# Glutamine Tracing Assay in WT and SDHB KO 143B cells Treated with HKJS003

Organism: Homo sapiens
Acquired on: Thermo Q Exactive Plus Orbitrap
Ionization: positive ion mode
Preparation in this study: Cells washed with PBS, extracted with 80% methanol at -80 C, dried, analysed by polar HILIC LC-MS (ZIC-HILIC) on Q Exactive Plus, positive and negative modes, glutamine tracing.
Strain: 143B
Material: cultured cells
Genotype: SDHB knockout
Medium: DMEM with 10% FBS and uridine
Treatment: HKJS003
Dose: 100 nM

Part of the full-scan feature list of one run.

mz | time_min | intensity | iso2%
814.687 | 2.38 | 2.3e5 | 23
190.050 | 2.38 | 2.0e5 | -
280.263 | 2.38 | 1.4e5 | -
188.143 | 2.41 | 4.1e5 | -
240.232 | 2.41 | 2.8e5 | -
190.090 | 2.41 | 1.1e5 | -
832.240 | 2.41 | 1.1e5 | -
286.274 | 2.41 | 1.0e5 | -
209.154 | 2.41 | 4.6e4 | -
388.254 | 2.43 | 3.4e5 | -
164.074 | 2.43 | 1.8e5 | -
202.216 | 2.43 | 1.4e5 | -
246.243 | 2.43 | 1.3e5 | -
265.112 | 2.43 | 1.1e5 | -
316.285 | 2.43 | 1.0e5 | -
190.032 | 2.43 | 7.9e4 | -
99.092 | 2.43 | 6.3e4 | -
122.097 | 2.43 | 5.0e4 | -
336.311 | 2.43 | 4.9e4 | -
344.228 | 2.46 | 3.8e5 | -
202.086 | 2.46 | 3.1e5 | -
245.186 | 2.46 | 8.3e4 | -
219.113 | 2.48 | 4.1e5 | -
184.060 | 2.48 | 2.7e5 | -
138.091 | 2.48 | 1.3e5 | -
254.248 | 2.48 | 1.0e5 | -
215.978 | 2.48 | 9.3e4 | -
571.261 | 2.48 | 7.7e4 | -
787.666 | 2.48 | 7.2e4 | -
436.342 | 2.48 | 6.2e4 | -
285.290 | 2.48 | 5.2e4 | -
130.164 | 2.48 | 4.7e4 | -
383.217 | 2.48 | 4.5e4 | -
196.097 | 2.50 | 4.0e5 | -
300.202 | 2.50 | 3.8e5 | -
302.305 | 2.50 | 3.3e5 | -
283.175 | 2.50 | 3.2e5 | -
292.108 | 2.50 | 1.5e5 | -
600.287 | 2.50 | 1.5e5 | -
281.095 | 2.50 | 1.3e5 | -
222.112 | 2.50 | 1.2e5 | -
231.170 | 2.50 | 1.2e5 | -
284.197 | 2.50 | 1.2e5 | -
265.129 | 2.50 | 1.2e5 | -
315.264 | 2.50 | 1.0e5 | -
192.160 | 2.50 | 8.7e4 | -
134.063 | 2.50 | 8.2e4 | -
136.076 | 2.50 | 7.6e4 | -
639.335 | 2.50 | 7.0e4 | -
94.046 | 2.50 | 3.6e4 | -
528.180 | 2.53 | 4.4e5 | -
239.139 | 2.53 | 3.6e5 | -
353.116 | 2.53 | 2.4e5 | -
573.238 | 2.53 | 2.3e5 | -
261.069 | 2.53 | 2.3e5 | -
256.175 | 2.53 | 1.5e5 | -
186.113 | 2.53 | 1.2e5 | -
572.292 | 2.53 | 1.0e5 | -
326.378 | 2.53 | 8.9e4 | -
238.107 | 2.53 | 7.6e4 | -
328.223 | 2.53 | 7.1e4 | -
459.281 | 2.53 | 5.8e4 | -
188.128 | 2.53 | 5.4e4 | -
377.229 | 2.53 | 5.4e4 | -
158.118 | 2.53 | 5.3e4 | -
204.123 | 2.53 | 5.1e4 | -
527.271 | 2.53 | 4.9e4 | -
156.102 | 2.53 | 4.7e4 | -
137.060 | 2.53 | 4.7e4 | -
133.086 | 2.53 | 4.2e4 | -
352.075 | 2.55 | 3.7e5 | -
144.982 | 2.55 | 2.7e5 | -
195.123 | 2.58 | 5.2e5 | -
515.169 | 2.58 | 7.7e4 | -
200.092 | 2.58 | 3.5e4 | -
114.092 | 2.60 | 6.4e5 | -
146.165 | 2.60 | 2.3e5 | -
210.197 | 2.60 | 4.9e4 | -
192.138 | 2.63 | 1.2e5 | -
186.058 | 2.63 | 6.7e4 | -
174.112 | 2.63 | 5.3e4 | -
155.118 | 2.63 | 4.4e4 | -
194.037 | 2.63 | 4.1e4 | -
203.184 | 2.63 | 3.6e4 | -
241.180 | 2.63 | 3.4e4 | -
139.018 | 2.63 | 3.2e4 | -
223.123 | 2.65 | 1.8e5 | -
183.092 | 2.65 | 6.4e4 | -
512.416 | 2.65 | 3.1e4 | -
185.129 | 2.65 | 3.0e4 | -
83.061 | 2.67 | 5.1e5 | -
118.082 | 2.67 | 4.9e4 | -
210.113 | 2.67 | 4.1e4 | -
130.155 | 2.67 | 4.0e4 | -
131.156 | 2.67 | 3.9e4 | -
232.191 | 2.67 | 3.6e4 | -
586.309 | 2.67 | 3.5e4 | -
144.048 | 2.67 | 3.2e4 | -
319.284 | 2.67 | 2.6e4 | -
202.180 | 2.70 | 2.1e5 | -
